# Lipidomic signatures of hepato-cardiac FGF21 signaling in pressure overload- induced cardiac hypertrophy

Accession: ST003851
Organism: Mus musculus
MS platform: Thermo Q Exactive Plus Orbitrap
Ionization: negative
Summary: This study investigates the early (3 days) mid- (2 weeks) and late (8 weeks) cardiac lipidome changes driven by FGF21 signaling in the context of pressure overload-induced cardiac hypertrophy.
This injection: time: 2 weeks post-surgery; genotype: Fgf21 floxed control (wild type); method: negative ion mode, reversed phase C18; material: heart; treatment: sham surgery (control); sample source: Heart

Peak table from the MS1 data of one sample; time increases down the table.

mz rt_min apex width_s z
683.055 8.18 7.6e4 7 -
320.998 8.18 6.9e4 30 -
523.023 8.18 6.9e4 10 -
919.424 8.18 6.9e4 9 1
363.010 8.18 6.7e4 9 -
924.472 8.20 2.7e5 12 1
435.028 8.20 6.3e4 5 -
891.429 8.21 6.6e4 9 -
217.009 8.21 6.4e4 28 -
915.421 8.21 6.4e4 9 -
725.045 8.21 6.4e4 17 -
521.044 8.21 6.3e4 6 -
871.464 8.22 2.9e5 8 -
816.556 8.22 1.1e5 10 1
841.521 8.22 9.7e4 12 -
285.001 8.22 7.5e4 10 -
773.235 8.22 7.1e4 7 -
595.023 8.22 6.4e4 33 -
477.038 8.22 6.4e4 16 -
201.858 8.23 3.0e5 17 -
198.864 8.23 1.6e5 21 -
734.515 8.23 1.3e5 9 1
918.420 8.23 1.2e5 11 -
152.996 8.23 9.5e4 8 -
327.234 8.23 7.1e4 11 -
609.039 8.23 6.9e4 24 -
862.562 8.23 6.6e4 22 -
920.461 8.24 3.3e5 13 -
202.856 8.24 8.2e4 17 -
171.019 8.24 6.7e4 25 -
527.016 8.24 6.4e4 27 -
840.517 8.25 1.9e5 13 -
230.988 8.25 8.1e4 12 -
174.955 8.27 3.4e5 75 -
762.566 8.27 1.1e5 29 -
925.583 8.27 7.9e4 8 -
902.465 8.27 7.8e4 9 -
1070.389 8.27 7.4e4 9 -
317.007 8.28 7.0e4 26 -
911.430 8.30 9.7e4 9 1
262.995 8.30 7.8e4 34 -
653.045 8.30 6.3e4 23 -
293.176 8.31 9.6e4 28 -
515.015 8.31 6.8e4 35 -
220.887 8.32 2.8e5 4 -
222.884 8.32 1.7e5 4 -
593.044 8.32 6.7e4 25 -
195.007 8.32 6.7e4 33 -
449.024 8.32 6.7e4 28 -
848.456 8.33 1.9e5 11 1
895.443 8.33 1.4e5 18 -
403.022 8.33 7.9e4 20 -
837.550 8.35 2.9e5 17 -
265.011 8.35 9.9e4 24 -
202.993 8.35 9.2e4 23 -
429.037 8.35 7.9e4 18 -
190.993 8.35 7.4e4 28 -
399.010 8.35 7.2e4 15 -
401.043 8.35 6.6e4 35 -
235.000 8.35 8.7e4 33 -
365.025 8.35 7.8e4 22 -
248.999 8.35 6.9e4 23 -
305.003 8.35 6.4e4 9 -
864.450 8.37 2.0e5 16 1
218.988 8.37 1.4e5 39 -
247.000 8.37 1.3e5 25 -
473.283 8.37 9.8e4 37 -
212.997 8.37 9.1e4 17 -
371.015 8.37 8.1e4 22 -
511.040 8.37 8.0e4 26 -
391.003 8.37 7.3e4 36 -
199.850 8.37 6.4e4 10 -
212.910 8.38 2.3e5 16 -
914.456 8.38 1.8e5 12 -
826.562 8.38 1.3e5 19 -
898.462 8.38 1.2e5 10 -
369.000 8.38 8.6e4 25 -
451.039 8.38 7.2e4 37 -
298.996 8.38 6.7e4 30 -
353.025 8.39 8.0e4 33 -
154.991 8.39 7.9e4 42 -
789.576 8.39 7.1e4 10 -
200.118 8.40 1.1e5 19 -
215.845 8.40 8.5e4 13 -
913.454 8.41 3.1e5 12 -
897.460 8.41 2.2e5 10 -
814.553 8.41 1.4e5 18 -
838.554 8.41 1.0e5 14 -
192.988 8.41 1.0e5 20 -
186.998 8.41 9.8e4 15 -
185.002 8.41 7.0e4 20 -
245.004 8.41 6.7e4 18 -
284.997 8.41 6.6e4 18 -
259.001 8.42 1.5e5 19 -
752.525 8.42 1.4e5 11 1
395.015 8.42 7.3e4 22 -
187.106 8.42 7.3e4 23 -
276.992 8.42 7.1e4 23 -
413.006 8.42 7.0e4 29 -
473.005 8.42 6.6e4 28 -
348.994 8.42 6.5e4 18 -
1207.770 8.43 2.6e5 8 1
206.988 8.43 8.6e4 27 -
230.988 8.43 8.2e4 5 -
912.456 8.43 7.4e4 10 -
487.021 8.43 6.9e4 28 -
342.856 8.44 2.2e5 12 -
373.011 8.44 1.2e5 25 -
341.004 8.44 1.1e5 23 -
300.992 8.44 9.5e4 21 -
509.024 8.44 7.8e4 23 -
194.988 8.44 7.8e4 17 -
559.022 8.44 6.7e4 25 -
152.996 8.45 1.1e5 16 -
319.003 8.45 7.4e4 20 -
583.040 8.45 7.4e4 35 -
303.008 8.45 7.3e4 15 -
332.998 8.45 6.9e4 28 -
267.006 8.45 6.9e4 36 -
358.996 8.45 6.8e4 16 -
762.538 8.46 2.8e5 15 1
875.567 8.46 1.7e5 8 1
339.009 8.46 9.9e4 21 -
305.023 8.46 9.0e4 25 -
369.036 8.46 7.0e4 19 -
625.050 8.46 6.6e4 23 -
343.853 8.46 6.3e4 9 -
240.990 8.46 6.3e4 23 -
341.858 8.48 1.5e5 14 -
222.999 8.48 9.0e4 22 -
212.997 8.48 8.9e4 8 -
469.030 8.48 7.9e4 27 -
359.014 8.48 6.5e4 8 -
337.030 8.49 9.3e4 27 -
543.047 8.49 7.4e4 34 -
615.046 8.49 6.3e4 38 -
193.926 8.50 3.4e5 76 -
241.010 8.50 1.6e5 17 -
357.000 8.50 7.5e4 23 -
200.997 8.51 1.3e5 31 -
214.993 8.51 9.2e4 30 -
187.977 8.51 9.0e4 17 -
497.025 8.51 8.5e4 37 -
533.043 8.51 7.7e4 34 -
245.004 8.51 7.2e4 14 -
629.062 8.51 6.9e4 20 -
551.034 8.51 6.7e4 33 -
335.014 8.51 6.6e4 15 -
842.592 8.53 2.0e5 8 1
233.004 8.53 1.2e5 80 -
162.998 8.53 6.9e4 19 -
289.012 8.53 6.9e4 32 -
661.032 8.53 6.7e4 24 -
204.989 8.53 6.5e4 21 -
1027.523 8.54 3.6e5 25 1
864.614 8.54 1.8e5 8 1
437.023 8.54 9.7e4 13 -
257.005 8.54 9.0e4 40 -
333.019 8.54 8.3e4 19 -
1026.523 8.55 2.2e5 23 -
415.022 8.55 9.7e4 23 -
455.015 8.55 8.5e4 27 -
308.998 8.56 9.4e4 29 -
427.021 8.57 7.8e4 27 -
319.039 8.57 6.5e4 17 -
465.018 8.58 1.1e5 52 -
268.986 8.58 8.6e4 23 -
511.021 8.58 7.6e4 10 -
800.548 8.59 3.0e5 12 1
932.544 8.59 1.9e5 13 -
327.008 8.59 6.8e4 23 -
820.577 8.61 2.5e5 11 1
459.028 8.61 8.0e4 12 -
589.032 8.61 6.8e4 37 -
869.570 8.62 2.0e5 7 -
162.892 8.62 1.7e5 47 -
672.498 8.62 1.7e5 11 -
877.741 8.62 1.6e5 10 -
994.574 8.62 1.4e5 3 -
219.776 8.62 7.5e4 7 -
992.569 8.63 2.8e5 19 -
159.893 8.63 1.3e5 14 -
202.939 8.63 1.2e5 18 -
778.606 8.63 1.2e5 8 -
180.972 8.63 1.0e5 9 -
601.030 8.63 9.9e4 8 -
158.892 8.63 8.5e4 12 -
198.941 8.63 8.2e4 68 -
156.894 8.64 1.0e5 15 -
327.234 8.64 6.4e4 5 -
914.587 8.65 1.3e5 5 -
178.977 8.65 8.4e4 15 -
435.028 8.65 7.6e4 24 -
467.034 8.65 6.6e4 69 -
835.559 8.65 6.5e4 10 -
790.589 8.66 2.2e5 9 -
871.447 8.66 2.1e5 9 -
870.561 8.66 1.2e5 9 -
870.447 8.67 2.3e5 6 -
201.940 8.67 1.1e5 11 -
